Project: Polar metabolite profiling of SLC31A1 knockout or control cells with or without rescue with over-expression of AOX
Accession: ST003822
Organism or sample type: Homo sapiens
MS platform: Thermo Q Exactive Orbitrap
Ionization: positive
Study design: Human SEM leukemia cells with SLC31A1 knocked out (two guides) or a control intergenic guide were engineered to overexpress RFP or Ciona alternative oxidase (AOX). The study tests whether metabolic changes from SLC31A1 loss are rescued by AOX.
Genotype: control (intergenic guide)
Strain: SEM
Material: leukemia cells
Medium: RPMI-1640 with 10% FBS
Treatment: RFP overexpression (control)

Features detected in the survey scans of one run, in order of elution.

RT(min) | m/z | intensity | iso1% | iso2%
2.66 | 187.181 | 3.5e4 | - | -
2.66 | 403.304 | 3.4e4 | - | -
2.68 | 172.097 | 8.0e4 | - | -
2.68 | 228.087 | 7.4e4 | - | -
2.68 | 113.107 | 6.5e4 | - | -
2.68 | 124.063 | 6.1e4 | - | -
2.68 | 233.915 | 5.9e4 | - | -
2.68 | 186.113 | 4.8e4 | - | -
2.68 | 162.009 | 4.4e4 | - | -
2.68 | 223.154 | 4.4e4 | - | -
2.71 | 446.991 | 1.6e5 | - | -
2.71 | 251.102 | 5.8e4 | - | -
2.71 | 279.098 | 4.7e4 | - | -
2.71 | 227.055 | 3.9e4 | - | -
2.71 | 199.097 | 3.6e4 | - | -
2.71 | 438.378 | 3.2e4 | - | -
2.73 | 102.055 | 2.2e5 | - | -
2.73 | 86.060 | 6.8e4 | - | -
2.73 | 255.207 | 3.4e4 | - | -
2.73 | 154.123 | 2.9e4 | - | -
2.76 | 134.081 | 1.6e5 | - | -
2.76 | 190.098 | 1.0e5 | - | -
2.76 | 298.096 | 1.0e5 | - | -
2.76 | 100.076 | 9.5e4 | - | -
2.76 | 475.073 | 8.8e4 | - | -
2.76 | 355.063 | 8.2e4 | - | -
2.76 | 157.170 | 8.0e4 | - | -
2.76 | 324.083 | 7.9e4 | - | -
2.76 | 103.955 | 5.5e4 | - | -
2.76 | 314.180 | 3.5e4 | - | -
2.76 | 267.207 | 3.5e4 | - | -
2.78 | 304.299 | 3.0e5 | - | -
2.78 | 202.180 | 1.0e5 | - | -
2.78 | 349.109 | 4.5e4 | - | -
2.78 | 537.021 | 3.8e4 | - | -
2.78 | 137.096 | 3.4e4 | - | -
2.81 | 256.093 | 1.8e5 | - | -
2.81 | 208.154 | 1.6e5 | - | -
2.81 | 248.078 | 5.0e4 | - | -
2.83 | 120.066 | 1.7e5 | - | -
2.83 | 273.060 | 1.3e5 | - | -
2.83 | 229.154 | 8.2e4 | - | -
2.83 | 174.113 | 4.8e4 | - | -
2.83 | 250.119 | 4.2e4 | - | -
2.86 | 188.128 | 9.4e4 | - | -
2.86 | 305.303 | 7.2e4 | - | -
2.86 | 200.055 | 5.3e4 | - | -
2.86 | 473.082 | 3.8e4 | - | -
2.86 | 157.097 | 3.7e4 | - | -
2.88 | 253.191 | 2.9e5 | 17 | -
2.88 | 198.076 | 8.6e4 | - | -
2.88 | 504.888 | 5.2e4 | - | -
2.88 | 215.139 | 4.7e4 | - | -
2.88 | 195.088 | 3.6e4 | - | -
2.88 | 162.038 | 3.1e4 | - | -
2.91 | 170.118 | 2.0e5 | - | -
2.91 | 170.092 | 7.8e4 | - | -
2.94 | 498.879 | 2.0e5 | 21 | 26
2.94 | 243.112 | 1.2e5 | - | -
2.94 | 167.093 | 7.1e4 | - | -
2.94 | 942.814 | 3.5e4 | - | -
2.94 | 400.254 | 3.2e4 | - | -
2.94 | 399.063 | 3.2e4 | - | -
2.96 | 192.087 | 2.0e5 | - | -
2.96 | 313.102 | 1.8e5 | - | -
2.96 | 297.107 | 8.9e4 | - | -
2.96 | 142.123 | 7.9e4 | - | -
2.96 | 476.004 | 3.6e4 | - | -
2.96 | 270.155 | 3.3e4 | - | -
2.99 | 218.102 | 1.5e5 | - | -
2.99 | 472.914 | 7.4e4 | - | -
2.99 | 239.102 | 5.1e4 | - | -
2.99 | 253.128 | 5.1e4 | - | -
2.99 | 136.087 | 4.7e4 | - | -
2.99 | 197.092 | 4.4e4 | - | -
2.99 | 90.055 | 4.0e4 | - | -
2.99 | 627.925 | 3.7e4 | - | -
2.99 | 139.075 | 3.0e4 | - | -
3.01 | 240.087 | 6.3e4 | - | -
3.01 | 140.071 | 4.6e4 | - | -
3.01 | 662.018 | 3.6e4 | - | -
3.01 | 163.148 | 3.5e4 | - | -
3.01 | 147.055 | 3.1e4 | - | -
3.04 | 104.071 | 3.7e5 | - | -
3.04 | 910.845 | 2.6e5 | 34 | 43
3.04 | 303.070 | 1.7e5 | - | -
3.04 | 188.092 | 1.7e5 | - | -
3.04 | 154.086 | 5.5e4 | - | -
3.04 | 528.911 | 4.9e4 | - | -
3.04 | 204.123 | 4.3e4 | - | -
3.04 | 294.116 | 4.0e4 | - | -
3.04 | 371.314 | 3.8e4 | - | -
3.04 | 170.045 | 3.7e4 | - | -
3.06 | 325.102 | 1.0e5 | - | -
3.06 | 97.101 | 6.9e4 | - | -
3.06 | 194.085 | 4.8e4 | - | -
3.06 | 219.057 | 3.5e4 | - | -
3.06 | 250.093 | 3.5e4 | - | -
3.06 | 179.064 | 3.3e4 | - | -
3.06 | 224.029 | 3.3e4 | - | -
3.06 | 84.044 | 3.1e4 | - | -
3.06 | 263.096 | 2.8e4 | - | -
3.09 | 548.010 | 9.7e4 | - | -
3.09 | 599.056 | 8.2e4 | - | -
3.09 | 279.058 | 6.6e4 | - | -
3.09 | 313.175 | 4.8e4 | - | -
3.09 | 169.086 | 4.3e4 | - | -
3.09 | 234.149 | 4.0e4 | - | -
3.09 | 549.953 | 3.6e4 | - | -
3.09 | 200.092 | 3.4e4 | - | -
3.11 | 905.889 | 2.5e5 | 38 | 37
3.11 | 894.846 | 2.5e5 | 45 | 37
3.11 | 453.931 | 9.8e4 | - | -
3.11 | 246.170 | 9.1e4 | - | -
3.11 | 900.854 | 8.7e4 | 48 | -
3.11 | 487.004 | 7.1e4 | - | -
3.11 | 327.034 | 6.7e4 | - | -
3.11 | 97.652 | 6.5e4 | - | -
3.11 | 116.071 | 4.5e4 | - | -
3.11 | 147.076 | 4.3e4 | - | -
3.11 | 346.215 | 3.7e4 | - | -
3.11 | 203.062 | 3.6e4 | - | -
3.11 | 216.087 | 3.6e4 | - | -
3.14 | 271.045 | 3.7e5 | 14 | -
3.14 | 311.073 | 2.5e5 | - | -
3.14 | 126.055 | 1.2e5 | - | -
3.14 | 139.050 | 1.1e5 | - | -
3.14 | 217.071 | 1.0e5 | - | -
3.14 | 121.040 | 6.3e4 | - | -
3.14 | 268.081 | 4.0e4 | - | -
3.14 | 450.900 | 3.3e4 | - | -
3.14 | 198.113 | 2.9e4 | - | -
3.16 | 523.955 | 2.0e5 | 22 | -
3.16 | 214.071 | 1.9e5 | - | -
3.16 | 156.066 | 1.3e5 | - | -
3.16 | 532.015 | 8.8e4 | - | -
3.16 | 484.900 | 7.2e4 | - | -
3.16 | 185.082 | 5.7e4 | - | -
3.16 | 199.108 | 5.1e4 | - | -
3.16 | 327.118 | 4.7e4 | - | -
3.18 | 139.087 | 3.2e5 | - | -
3.18 | 137.071 | 3.0e5 | - | -
3.18 | 290.087 | 1.6e5 | - | -
3.18 | 183.076 | 9.5e4 | - | -
3.18 | 186.089 | 8.3e4 | - | -
3.18 | 385.048 | 5.5e4 | - | -
3.18 | 196.061 | 5.0e4 | - | -
3.18 | 252.109 | 4.8e4 | - | -
3.18 | 347.144 | 4.6e4 | - | -
3.18 | 153.066 | 4.5e4 | - | -
3.18 | 232.118 | 4.5e4 | - | -
3.18 | 815.690 | 3.7e4 | - | -
3.18 | 207.018 | 3.6e4 | - | -
3.18 | 396.197 | 3.5e4 | - | -
3.18 | 125.107 | 3.1e4 | - | -
3.21 | 149.071 | 3.7e5 | - | -
3.21 | 245.065 | 2.1e5 | - | -
3.21 | 101.071 | 1.6e5 | - | -
3.21 | 124.039 | 1.4e5 | - | -
3.21 | 234.133 | 7.9e4 | - | -
3.21 | 214.091 | 7.7e4 | - | -
3.21 | 381.019 | 5.8e4 | - | -
3.21 | 422.976 | 5.2e4 | - | -
3.21 | 195.088 | 4.9e4 | - | -
3.21 | 124.076 | 4.7e4 | - | -
3.23 | 846.897 | 2.6e5 | 45 | 37
3.23 | 445.944 | 1.8e5 | - | -
3.23 | 187.060 | 5.7e4 | - | -
3.23 | 120.068 | 5.2e4 | - | -
3.23 | 111.493 | 4.6e4 | - | -
3.23 | 446.228 | 4.5e4 | - | -
3.23 | 179.064 | 4.2e4 | - | -
3.23 | 239.128 | 4.0e4 | - | -
3.26 | 141.066 | 9.0e4 | - | -
3.26 | 256.039 | 4.6e4 | - | -
3.26 | 428.949 | 4.4e4 | - | -
3.26 | 177.112 | 4.1e4 | - | -
3.28 | 152.071 | 2.9e5 | - | -
3.28 | 269.046 | 1.5e5 | - | -
3.28 | 195.076 | 1.1e5 | - | -
3.28 | 235.007 | 1.1e5 | - | -
3.28 | 213.098 | 8.0e4 | - | -
3.28 | 134.060 | 7.2e4 | - | -
3.28 | 595.957 | 3.5e4 | - | -
3.28 | 482.404 | 3.1e4 | - | -
3.31 | 131.034 | 1.5e5 | - | -
3.31 | 377.144 | 8.0e4 | - | -
3.31 | 445.935 | 7.1e4 | - | -
3.31 | 384.294 | 3.0e4 | - | -
3.31 | 328.109 | 3.0e4 | - | -
3.33 | 359.108 | 8.0e4 | - | -
3.33 | 187.096 | 7.0e4 | - | -
3.33 | 182.066 | 4.8e4 | - | -
3.33 | 146.118 | 4.5e4 | - | -
3.33 | 164.055 | 4.5e4 | - | -
3.33 | 375.091 | 4.0e4 | - | -
3.33 | 197.092 | 2.5e4 | - | -
3.36 | 445.951 | 1.7e5 | - | -
3.36 | 445.926 | 3.7e4 | - | -
3.36 | 115.039 | 3.6e4 | - | -
3.36 | 128.034 | 3.5e4 | - | -
3.36 | 165.066 | 2.9e4 | - | -
3.38 | 168.066 | 2.8e5 | 12 | -
3.38 | 449.968 | 1.4e5 | - | -
3.38 | 150.055 | 8.5e4 | - | -
3.38 | 95.060 | 6.4e4 | - | -
3.38 | 226.074 | 4.4e4 | - | -
3.41 | 127.087 | 1.4e5 | - | -
3.43 | 155.107 | 3.0e4 | - | -
3.43 | 269.113 | 2.5e4 | - | -
3.46 | 171.076 | 7.3e4 | - | -
3.46 | 445.721 | 3.3e4 | - | -
3.48 | 446.027 | 3.9e4 | - | -
3.48 | 133.076 | 3.6e4 | - | -
3.48 | 343.152 | 3.4e4 | - | -
3.48 | 352.159 | 3.3e4 | - | -
3.48 | 204.123 | 2.4e4 | - | -
3.48 | 73.065 | 2.4e4 | - | -
3.51 | 442.036 | 1.5e5 | - | -
3.51 | 231.097 | 1.0e5 | - | -
3.51 | 725.526 | 3.3e4 | - | -
3.51 | 316.125 | 3.3e4 | - | -
3.51 | 274.092 | 2.7e4 | - | -
3.51 | 125.090 | 2.6e4 | - | -
3.53 | 90.108 | 4.4e4 | - | -
3.56 | 213.087 | 2.2e5 | - | -
3.56 | 183.102 | 2.6e4 | - | -
3.58 | 230.066 | 7.2e4 | - | -
3.58 | 270.315 | 5.1e4 | - | -
3.58 | 199.027 | 5.1e4 | - | -
3.58 | 173.064 | 3.8e4 | - | -
3.58 | 209.102 | 3.7e4 | - | -
3.58 | 446.232 | 3.5e4 | - | -
3.58 | 115.050 | 3.0e4 | - | -
3.58 | 242.175 | 3.0e4 | - | -
3.58 | 90.547 | 2.9e4 | - | -
3.58 | 257.091 | 2.7e4 | - | -
3.58 | 722.505 | 2.7e4 | - | -
3.58 | 492.985 | 2.7e4 | - | -
3.58 | 443.039 | 2.6e4 | - | -
3.61 | 72.044 | 2.9e4 | - | -
3.61 | 208.170 | 2.4e4 | - | -
3.66 | 172.060 | 3.6e5 | - | -
3.66 | 150.112 | 7.8e4 | - | -
3.66 | 227.103 | 3.2e4 | - | -
3.66 | 140.071 | 2.8e4 | - | -
3.66 | 185.165 | 2.5e4 | - | -
3.66 | 205.086 | 2.4e4 | - | -
3.66 | 143.154 | 2.2e4 | - | -
3.66 | 137.096 | 2.2e4 | - | -
3.68 | 179.082 | 9.0e4 | - | -
3.68 | 252.108 | 2.7e4 | - | -
3.68 | 384.294 | 2.7e4 | - | -
3.70 | 446.002 | 1.1e5 | - | -
3.70 | 446.225 | 4.1e4 | - | -
3.70 | 447.012 | 3.0e4 | - | -
3.70 | 266.076 | 2.7e4 | - | -
3.73 | 268.104 | 2.0e5 | - | -
3.73 | 270.097 | 8.3e4 | - | -
3.73 | 844.940 | 3.8e4 | - | -
3.73 | 154.050 | 3.5e4 | - | -
3.73 | 257.066 | 3.5e4 | - | -
3.73 | 400.253 | 3.5e4 | - | -
3.73 | 341.097 | 2.9e4 | - | -
3.73 | 186.149 | 2.4e4 | - | -
3.73 | 460.069 | 2.4e4 | - | -
3.75 | 144.175 | 4.9e4 | - | -
3.75 | 197.128 | 3.0e4 | - | -
3.78 | 403.304 | 3.6e4 | - | -
3.78 | 331.001 | 2.8e4 | - | -
3.78 | 150.128 | 2.7e4 | - | -
3.80 | 446.027 | 3.4e4 | - | -
3.80 | 255.207 | 2.8e4 | - | -
3.80 | 139.075 | 2.6e4 | - | -
3.83 | 843.939 | 1.4e5 | - | -
3.83 | 414.229 | 4.5e4 | - | -
3.83 | 258.074 | 3.3e4 | - | -
3.85 | 502.004 | 3.2e4 | - | -
3.85 | 348.063 | 2.9e4 | - | -
3.85 | 147.055 | 2.9e4 | - | -
3.85 | 338.341 | 2.8e4 | - | -
3.85 | 368.424 | 2.5e4 | - | -
3.85 | 125.090 | 2.3e4 | - | -
3.88 | 215.102 | 5.9e4 | - | -
3.88 | 206.083 | 3.1e4 | - | -
3.88 | 281.139 | 3.0e4 | - | -
3.90 | 130.050 | 1.8e5 | - | -
3.90 | 445.935 | 5.8e4 | - | -
3.90 | 90.547 | 3.1e4 | - | -
3.90 | 174.112 | 2.9e4 | - | -
3.93 | 158.190 | 5.9e4 | - | -
3.93 | 335.006 | 3.9e4 | - | -
3.93 | 414.050 | 2.7e4 | - | -
3.98 | 162.076 | 1.4e5 | - | -
3.98 | 157.097 | 1.0e5 | - | -
3.98 | 460.069 | 2.5e4 | - | -
4.00 | 272.185 | 2.8e4 | - | -
4.00 | 396.198 | 2.8e4 | - | -
4.00 | 114.055 | 2.8e4 | - | -
4.00 | 279.093 | 2.7e4 | - | -
4.00 | 195.138 | 2.4e4 | - | -
4.00 | 291.253 | 2.3e4 | - | -
4.03 | 413.782 | 4.5e4 | - | -
4.03 | 202.144 | 2.4e4 | - | -
4.05 | 89.997 | 3.1e5 | - | -
4.05 | 210.134 | 2.3e4 | - | -
4.05 | 719.572 | 2.3e4 | - | -
4.05 | 238.082 | 2.3e4 | - | -
4.10 | 286.092 | 1.9e5 | 15 | -
4.10 | 137.059 | 4.6e4 | - | -
4.10 | 246.097 | 4.1e4 | - | -
4.10 | 306.081 | 3.6e4 | - | -
4.10 | 403.004 | 3.2e4 | - | -
4.10 | 205.086 | 2.3e4 | - | -
4.13 | 414.233 | 4.2e4 | - | -
4.13 | 169.973 | 3.0e4 | - | -
4.13 | 290.123 | 2.4e4 | - | -
4.13 | 447.346 | 2.3e4 | - | -
4.13 | 216.123 | 2.2e4 | - | -
4.15 | 173.092 | 6.7e4 | - | -
4.15 | 262.201 | 4.4e4 | - | -
4.15 | 256.081 | 3.4e4 | - | -
4.15 | 166.050 | 2.6e4 | - | -
4.15 | 322.294 | 2.6e4 | - | -
4.15 | 169.086 | 2.6e4 | - | -
4.15 | 664.454 | 2.5e4 | - | -
4.18 | 218.139 | 1.2e5 | - | -
4.18 | 203.055 | 3.1e4 | - | -
4.18 | 159.113 | 3.0e4 | - | -
4.18 | 269.211 | 2.6e4 | - | -
4.20 | 128.034 | 4.6e4 | - | -
4.20 | 347.107 | 4.2e4 | - | -
4.20 | 278.086 | 3.0e4 | - | -
4.20 | 230.175 | 2.3e4 | - | -
4.22 | 414.230 | 5.5e4 | - | -
4.22 | 167.034 | 3.0e4 | - | -
4.22 | 166.072 | 2.7e4 | - | -
4.25 | 115.087 | 4.1e4 | - | -
4.25 | 182.190 | 3.5e4 | - | -
4.25 | 766.530 | 2.9e4 | - | -
4.30 | 192.087 | 9.9e4 | - | -
4.32 | 201.087 | 2.0e5 | - | -
4.32 | 281.099 | 2.6e4 | - | -
4.35 | 241.155 | 1.2e5 | - | -
4.35 | 414.028 | 9.9e4 | - | -
4.35 | 184.206 | 6.1e4 | - | -
4.35 | 343.152 | 2.3e4 | - | -
4.35 | 125.090 | 2.2e4 | - | -
4.35 | 178.035 | 2.2e4 | - | -
4.37 | 89.995 | 1.8e5 | - | -
4.37 | 810.033 | 1.0e5 | - | -
4.37 | 413.782 | 6.4e4 | - | -
4.37 | 90.547 | 2.9e4 | - | -
4.37 | 133.069 | 2.9e4 | - | -
4.37 | 718.533 | 2.8e4 | - | -
4.37 | 745.553 | 2.6e4 | - | -
4.40 | 414.223 | 3.8e4 | - | -
4.40 | 832.579 | 2.4e4 | - | -
4.40 | 311.178 | 2.2e4 | - | -
4.40 | 219.057 | 2.2e4 | - | -
4.42 | 148.060 | 3.3e5 | - | -
4.42 | 434.311 | 2.9e4 | - | -
4.42 | 220.082 | 2.4e4 | - | -
4.42 | 333.152 | 2.3e4 | - | -
4.42 | 719.572 | 2.2e4 | - | -
4.45 | 187.180 | 1.6e5 | - | -
4.45 | 158.117 | 1.3e5 | - | -
4.45 | 413.775 | 4.3e4 | - | -
4.45 | 229.154 | 4.1e4 | - | -
4.45 | 270.103 | 4.1e4 | - | -
4.45 | 377.261 | 3.0e4 | - | -
4.45 | 84.508 | 2.7e4 | - | -
4.45 | 763.590 | 2.7e4 | - | -
4.45 | 394.351 | 2.7e4 | - | -
4.45 | 211.060 | 2.6e4 | - | -
4.47 | 165.066 | 3.0e4 | - | -
4.50 | 415.036 | 4.3e4 | - | -
4.50 | 311.185 | 4.1e4 | - | -
4.50 | 772.576 | 3.8e4 | - | -
4.50 | 377.165 | 3.0e4 | - | -
4.50 | 293.195 | 2.8e4 | - | -
4.50 | 142.123 | 2.7e4 | - | -
4.50 | 121.069 | 2.7e4 | - | -
4.50 | 90.547 | 2.6e4 | - | -
4.50 | 80.049 | 2.3e4 | - | -
4.50 | 838.621 | 2.2e4 | - | -
4.50 | 115.050 | 2.2e4 | - | -
4.50 | 189.087 | 2.2e4 | - | -
4.52 | 182.094 | 1.3e5 | - | -
4.52 | 414.050 | 5.7e4 | - | -
4.52 | 413.951 | 3.4e4 | - | -
4.52 | 664.454 | 2.8e4 | - | -
4.52 | 94.065 | 2.5e4 | - | -
4.55 | 102.055 | 2.7e5 | - | -
4.55 | 221.113 | 1.0e5 | - | -
4.55 | 205.071 | 3.7e4 | - | -
4.55 | 120.056 | 2.5e4 | - | -
4.57 | 124.087 | 1.9e5 | - | -
4.57 | 183.102 | 2.6e4 | - | -
4.57 | 252.189 | 2.3e4 | - | -
